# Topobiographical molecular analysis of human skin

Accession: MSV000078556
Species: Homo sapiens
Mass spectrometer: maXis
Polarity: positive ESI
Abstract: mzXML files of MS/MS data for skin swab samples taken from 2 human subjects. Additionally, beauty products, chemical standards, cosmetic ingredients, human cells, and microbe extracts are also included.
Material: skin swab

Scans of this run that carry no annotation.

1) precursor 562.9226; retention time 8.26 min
m/e;rel. int.
99.119;4.50
102.069;5.00
111.118;4.33
133.083;5.83
177.111;8.33
265.164;6.34
294.682;4.50
295.688;7.00
341.340;4.83
421.825;4.50
436.780;7.33
437.775;5.83
466.343;5.17
554.404;5.50
554.901;5.17
559.874;6.50
560.385;8.00
562.917;100.00

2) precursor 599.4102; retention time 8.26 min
m/e;rel. int.
133.087;14.48
177.113;4.55
188.098;6.40
210.108;4.38
243.914;4.88
419.224;4.55
421.242;5.39
441.321;5.72
587.403;18.85
587.906;20.04
588.410;7.41
595.921;100.00
596.421;91.94
596.533;6.90
596.926;77.63
597.427;30.31
597.736;4.55
599.403;40.23

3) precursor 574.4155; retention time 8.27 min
m/e;rel. int.
124.082;3.66
133.086;14.70
177.112;5.68
221.138;3.09
436.777;3.34
437.275;3.01
439.253;3.23
562.916;36.49
563.418;27.28
563.919;12.11
564.418;3.25
565.394;16.17
565.895;7.09
566.397;3.54
571.430;100.00
571.932;97.81
572.432;57.32
574.410;86.80

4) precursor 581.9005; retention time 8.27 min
m/e;rel. int.
117.090;7.07
177.116;3.60
178.118;3.20
306.160;3.47
346.791;3.34
366.756;2.94
425.229;3.34
438.804;3.60
458.787;3.60
512.882;3.07
523.249;3.07
551.849;4.94
573.383;14.28
573.884;17.90
573.951;3.47
574.381;5.07
577.445;4.94
581.896;100.00

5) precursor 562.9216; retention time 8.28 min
m/e;rel. int.
133.086;18.64
177.110;10.68
221.138;7.77
240.113;8.54
253.288;6.60
265.173;7.77
385.357;7.96
400.338;6.02
436.789;13.21
437.290;9.12
551.375;7.38
551.877;12.43
554.400;12.23
559.884;34.96
560.380;37.87
560.883;13.98
561.391;8.74
562.914;100.00

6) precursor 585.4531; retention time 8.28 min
m/e;rel. int.
106.055;19.38
133.086;27.91
177.109;22.48
319.117;19.38
417.061;17.84
554.363;74.40
554.874;51.18
555.402;18.60
573.384;33.34
573.884;37.98
574.890;17.84
576.928;30.24
577.433;29.46
581.894;100.00
582.395;94.59
582.892;86.82
583.391;67.43
583.863;34.12

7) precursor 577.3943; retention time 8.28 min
m/e;rel. int.
133.085;3.77
144.072;5.19
177.107;6.62
188.102;3.67
232.129;4.79
377.222;4.17
417.237;3.87
419.219;3.67
421.242;4.28
524.296;3.56
565.395;24.44
565.896;10.59
566.397;8.15
573.908;65.09
574.409;100.00
574.911;39.31
575.414;12.73
577.388;31.57

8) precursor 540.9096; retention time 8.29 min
m/e;rel. int.
124.079;7.67
133.087;14.66
177.110;12.16
243.150;6.67
317.711;7.33
341.336;8.33
406.251;15.33
414.763;13.50
415.267;7.00
496.872;7.00
532.389;6.34
532.894;7.67
533.381;7.00
537.874;10.83
538.475;8.50
538.867;10.67
539.357;6.67
540.904;100.00

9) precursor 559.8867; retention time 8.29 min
m/e;rel. int.
132.074;3.51
133.088;8.45
150.993;3.99
161.046;3.83
231.198;3.99
273.156;3.35
425.224;6.70
425.729;4.46
428.256;3.83
448.119;3.51
498.273;3.35
507.354;3.35
532.352;3.51
549.455;3.51
551.367;14.99
551.866;14.83
552.364;5.90
559.881;100.00

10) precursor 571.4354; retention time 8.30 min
m/e;rel. int.
133.086;13.61
146.094;3.29
177.112;7.16
221.138;3.99
331.169;3.76
333.783;3.29
510.853;3.29
532.857;3.76
543.378;3.64
562.913;24.06
563.415;15.14
563.916;11.38
564.420;4.69
565.394;8.92
565.888;7.75
566.392;5.16
568.436;3.87
571.431;100.00

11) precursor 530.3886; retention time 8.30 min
m/e;rel. int.
133.086;13.50
177.112;9.24
221.140;10.12
384.237;6.55
393.246;7.29
510.379;6.81
518.890;54.14
519.392;43.86
519.894;16.27
520.392;6.88
521.369;43.17
521.870;20.17
522.372;8.77
525.290;6.61
527.404;100.00
527.906;89.45
528.408;34.02
530.382;61.21

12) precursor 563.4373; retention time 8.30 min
m/e;rel. int.
254.145;10.00
279.867;10.00
341.353;11.16
529.333;9.62
530.346;16.93
532.372;10.77
532.872;17.69
551.872;12.31
552.365;14.61
552.883;9.62
559.881;38.84
560.386;26.92
560.471;10.39
560.874;38.47
561.380;13.85
561.836;21.16
561.877;15.39
563.430;100.00

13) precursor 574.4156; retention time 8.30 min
m/e;rel. int.
133.086;23.19
134.964;11.37
144.080;12.28
177.111;18.19
299.180;12.28
348.741;11.82
532.359;27.28
549.337;15.46
562.914;45.91
563.413;35.02
563.915;24.10
565.393;24.10
565.900;23.19
571.361;12.28
571.429;58.65
571.929;99.57
572.431;80.48
574.410;100.00

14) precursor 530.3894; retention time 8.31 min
m/e;rel. int.
133.086;16.09
177.112;4.56
221.138;4.51
341.342;5.11
384.235;5.08
392.749;7.05
395.226;8.13
518.891;51.58
519.392;63.51
519.894;21.60
520.394;9.04
521.368;31.05
521.868;16.76
522.370;7.18
527.404;89.49
527.905;100.00
528.406;33.63
530.384;70.42

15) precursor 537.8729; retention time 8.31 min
m/e;rel. int.
89.060;5.31
102.069;5.31
133.086;8.40
139.030;5.97
161.046;5.31
177.114;5.09
252.161;5.53
253.281;5.09
339.700;5.31
403.205;15.93
505.502;5.53
529.354;26.10
529.855;30.76
530.357;12.83
530.492;7.08
532.403;10.62
532.893;8.63
537.866;100.00

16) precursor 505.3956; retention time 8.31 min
m/e;rel. int.
113.137;6.27
133.086;17.16
134.093;5.67
298.163;11.05
341.345;7.76
355.791;6.42
358.272;6.42
362.722;6.27
370.739;11.34
488.366;9.55
496.878;65.82
497.380;42.99
497.883;24.78
498.386;6.27
499.357;40.16
499.855;16.56
500.351;6.71
505.393;100.00

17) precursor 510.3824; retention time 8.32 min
m/e;rel. int.
133.086;12.29
199.126;19.97
221.136;10.89
265.163;8.10
341.345;6.43
342.189;7.68
373.213;8.66
373.716;10.61
384.235;14.53
384.736;8.94
481.252;6.43
499.354;47.07
499.852;25.56
500.359;9.36
501.370;7.26
507.867;100.00
508.369;43.16
508.874;26.95

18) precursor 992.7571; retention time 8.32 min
m/e;rel. int.
132.988;2.05
133.083;4.30
161.117;2.05
177.114;1.95
236.250;2.15
297.323;2.35
510.368;1.86
545.056;1.86
620.771;1.95
760.309;2.15
878.658;2.15
909.205;2.05
975.719;7.33
976.729;5.67
977.757;2.25
984.798;1.95
992.747;100.00

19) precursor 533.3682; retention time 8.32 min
m/e;rel. int.
133.086;6.71
254.141;7.65
333.186;6.81
342.341;4.19
377.219;3.14
395.226;3.98
395.726;4.61
421.247;3.78
473.519;3.04
521.369;19.70
521.871;25.88
522.366;15.10
522.875;8.28
529.350;6.92
529.880;67.38
530.384;100.00
530.883;44.97
531.388;13.83

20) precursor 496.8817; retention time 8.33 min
m/e;rel. int.
124.077;5.50
133.085;15.92
146.098;5.50
177.113;9.82
221.141;11.79
243.148;10.41
341.349;9.63
351.191;5.70
362.225;14.34
362.722;12.96
370.741;16.31
371.238;12.38
373.218;18.47
385.362;11.59
488.365;19.45
488.863;25.54
494.404;10.02
496.878;100.00

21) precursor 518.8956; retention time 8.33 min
m/e;rel. int.
133.086;15.48
139.033;8.33
177.112;10.42
199.127;11.01
381.701;9.82
392.751;12.79
395.229;12.50
424.033;8.93
507.343;24.40
507.842;23.22
508.342;27.98
510.377;11.90
515.853;52.69
516.357;26.49
516.823;8.33
516.861;15.48
517.356;10.71
518.889;100.00

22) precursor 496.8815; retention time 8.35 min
m/e;rel. int.
133.086;22.49
177.111;14.21
199.124;10.60
221.138;12.15
243.152;11.37
254.144;9.05
362.227;16.80
362.724;9.30
370.739;19.64
371.741;11.63
373.215;10.85
485.837;8.78
488.369;13.70
489.369;9.30
493.841;10.60
494.348;12.92
494.842;11.11
496.874;100.00

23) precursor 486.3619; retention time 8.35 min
m/e;rel. int.
133.086;16.78
177.110;12.42
210.116;11.29
265.165;8.39
351.203;18.01
351.703;7.98
362.721;7.25
380.281;6.63
474.864;42.65
475.365;53.11
475.867;12.63
476.368;7.25
477.342;100.00
477.842;48.34
478.345;23.09
483.376;40.80
483.879;22.05
484.383;7.25

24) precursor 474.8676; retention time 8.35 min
m/e;rel. int.
102.070;17.19
133.084;16.80
177.112;17.19
199.132;9.77
210.121;10.16
232.133;12.11
243.151;11.72
340.209;37.50
340.711;17.58
341.339;19.54
342.340;10.54
348.721;28.12
349.221;28.12
351.202;25.79
463.325;12.89
466.351;39.07
466.848;26.57
474.864;100.00

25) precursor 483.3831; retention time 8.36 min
m/e;rel. int.
133.086;9.17
177.111;3.94
210.115;3.99
333.190;4.54
340.209;11.96
340.712;6.09
341.340;4.33
348.721;5.32
349.220;6.26
351.200;9.39
474.863;100.00
475.365;52.25
475.865;24.65
476.369;6.00
477.342;71.63
477.845;38.67
478.342;10.24
481.259;6.51

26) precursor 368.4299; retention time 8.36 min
m/e;rel. int.
129.983;2.29
130.962;2.63
175.088;2.29
175.151;2.29
207.988;2.40
211.023;2.40
229.195;2.51
243.107;2.17
243.942;2.51
250.154;2.51
286.851;2.63
302.010;2.29
352.399;2.40
366.138;5.71
368.425;100.00

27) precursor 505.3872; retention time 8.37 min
m/e;rel. int.
124.074;8.80
133.084;25.73
221.131;8.47
230.159;8.47
265.162;14.98
274.171;8.47
317.708;17.92
362.219;8.80
362.730;8.80
373.212;15.64
488.870;12.38
496.874;100.00
497.375;98.39
497.470;10.75
497.881;10.42
499.352;33.54
499.859;33.89
505.389;90.58

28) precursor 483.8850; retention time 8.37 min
m/e;rel. int.
133.087;6.96
177.111;6.54
221.139;3.71
340.206;10.61
341.339;4.36
348.722;7.02
351.198;10.38
385.365;4.83
437.236;5.31
466.354;6.84
474.864;100.00
475.365;40.67
475.865;15.33
477.339;53.66
477.842;26.17
478.343;10.02
481.267;8.73
483.879;32.91

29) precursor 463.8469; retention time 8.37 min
m/e;rel. int.
133.086;18.02
188.101;10.10
199.124;10.50
221.140;9.11
276.150;14.06
329.187;25.34
329.690;14.86
333.191;12.08
340.212;20.20
385.374;9.11
452.848;48.32
453.354;27.12
453.849;29.52
455.329;100.00
455.830;53.47
456.333;15.05
461.365;13.87
463.842;69.09

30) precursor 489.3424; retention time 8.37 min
m/e;rel. int.
133.085;13.69
232.130;7.74
254.142;17.56
351.196;11.91
351.699;11.02
352.204;7.44
477.336;26.79
477.844;100.00
478.349;32.16
478.843;25.00
479.337;7.44
481.259;9.53
482.279;12.20
485.854;21.74
486.354;86.65
486.859;51.79
487.356;17.26
489.338;39.00
